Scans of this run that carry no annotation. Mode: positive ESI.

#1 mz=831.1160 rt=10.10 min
{99.081, 291} {115.075, 475} {117.091, 1000} {157.105, 337} {157.122, 477} {175.133, 784} {186.125, 277} {233.176, 520} {313.198, 189} {331.210, 230} {389.251, 631} {445.277, 185} {447.293, 771} {505.336, 659} {561.362, 183} {563.377, 588} {621.420, 615} {622.421, 186} {679.460, 521} {737.503, 495} {795.543, 372} {829.560, 989}

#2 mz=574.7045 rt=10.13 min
{174.072, 669} {175.070, 264} {203.091, 203} {209.030, 255} {232.114, 318} {247.048, 242} {249.064, 509} {251.059, 205} {261.111, 240} {261.137, 222} {307.105, 270} {337.105, 402} {365.149, 338} {389.251, 167} {447.295, 209} {481.231, 237} {505.330, 189} {563.373, 287} {571.057, 264} {571.387, 1000} {571.722, 476} {572.055, 201}

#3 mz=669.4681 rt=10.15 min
{115.112, 35} {117.091, 19} {173.153, 68} {174.158, 13} {185.136, 7} {214.157, 9} {231.197, 13} {311.224, 12} {325.198, 75} {326.201, 9} {365.137, 116} {366.137, 23} {369.263, 9} {385.268, 9} {411.372, 6} {443.289, 6} {666.340, 7} {666.443, 16} {666.966, 6} {667.443, 11} {669.468, 1000}

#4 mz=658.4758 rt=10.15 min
{81.032, 87} {115.112, 422} {117.092, 247} {173.153, 1000} {174.158, 94} {175.134, 138} {231.194, 105} {233.176, 48} {309.281, 68} {311.218, 142} {333.202, 79} {369.262, 95} {371.241, 145} {387.269, 68} {401.231, 127} {402.228, 67} {411.372, 108} {427.306, 66} {429.285, 141} {487.325, 88} {503.351, 53} {545.367, 77}

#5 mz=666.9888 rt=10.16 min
{115.110, 217} {117.090, 212} {173.155, 670} {174.160, 109} {175.132, 86} {185.134, 162} {231.200, 109} {289.244, 86} {325.202, 725} {326.205, 120} {365.136, 1000} {366.138, 274} {369.262, 95} {371.243, 133} {387.278, 91} {401.288, 109} {621.425, 108} {663.469, 285} {663.540, 103} {664.466, 221} {664.556, 108} {665.435, 698}

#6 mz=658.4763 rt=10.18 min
{99.079, 51} {115.112, 760} {117.092, 259} {173.154, 1000} {174.161, 129} {175.133, 81} {185.134, 98} {214.156, 54} {231.197, 239} {233.174, 132} {255.157, 65} {289.235, 60} {309.280, 57} {311.219, 103} {313.199, 59} {369.263, 64} {371.244, 134} {387.275, 85} {411.367, 104} {427.307, 105} {429.285, 175} {543.385, 63}

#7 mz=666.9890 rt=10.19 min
{81.034, 103} {115.111, 458} {117.090, 217} {173.154, 910} {174.158, 171} {175.131, 145} {185.134, 176} {231.197, 202} {289.235, 94} {325.197, 713} {326.203, 103} {357.266, 242} {365.136, 1000} {366.141, 247} {401.285, 90} {429.282, 90} {445.316, 170} {663.474, 491} {663.551, 134} {664.475, 231} {664.553, 116} {665.438, 667}

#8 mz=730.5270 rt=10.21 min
{87.044, 262} {99.079, 195} {108.087, 835} {115.076, 390} {117.092, 1000} {137.107, 629} {157.122, 451} {166.129, 355} {175.134, 723} {186.124, 191} {195.149, 199} {233.175, 489} {262.254, 155} {291.214, 237} {313.199, 127} {389.251, 262} {447.296, 377} {505.335, 228} {563.379, 235} {564.382, 153} {621.419, 314} {679.461, 212}

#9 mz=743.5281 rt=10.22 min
{117.091, 721} {157.106, 414} {157.122, 510} {175.133, 795} {233.175, 478} {380.248, 470} {389.250, 684} {409.266, 614} {438.290, 708} {447.294, 843} {467.311, 1000} {467.813, 396} {496.333, 537} {496.832, 422} {505.337, 723} {525.351, 595} {525.856, 410} {554.374, 428} {563.376, 643} {621.421, 501} {679.460, 662} {737.505, 684}

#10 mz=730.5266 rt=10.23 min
{81.032, 98} {87.044, 391} {99.081, 321} {108.087, 618} {115.076, 379} {117.091, 1000} {137.107, 355} {157.122, 418} {166.127, 393} {175.134, 596} {186.127, 109} {195.150, 173} {233.176, 427} {262.252, 144} {291.219, 139} {371.240, 116} {389.254, 151} {447.292, 299} {505.335, 280} {563.374, 198} {621.417, 184} {679.460, 186}

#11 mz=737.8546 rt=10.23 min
{117.091, 917} {157.123, 687} {175.133, 890} {186.125, 466} {233.174, 574} {313.198, 370} {380.245, 459} {389.251, 776} {409.269, 652} {438.288, 894} {438.789, 414} {447.294, 1000} {467.310, 783} {467.811, 463} {496.332, 644} {496.833, 435} {505.332, 729} {525.354, 576} {554.373, 438} {563.375, 647} {621.420, 549} {679.465, 592}

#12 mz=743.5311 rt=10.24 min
{99.081, 493} {117.091, 867} {175.133, 731} {186.124, 668} {380.247, 804} {389.251, 860} {409.266, 999} {409.769, 469} {438.291, 940} {447.293, 914} {467.311, 835} {467.811, 544} {496.330, 1000} {496.834, 431} {505.335, 879} {525.350, 562} {525.854, 501} {563.375, 729} {583.396, 556} {621.419, 763} {679.460, 836} {737.504, 962}

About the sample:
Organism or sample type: Homo sapiens
Acquired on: maXis
Preparation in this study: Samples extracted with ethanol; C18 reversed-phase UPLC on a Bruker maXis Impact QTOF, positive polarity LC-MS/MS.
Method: C18 RP-UPLC maXis Impact positive mode
Clinical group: healthy late preterm infant
Material: oral cavity swab
Tags: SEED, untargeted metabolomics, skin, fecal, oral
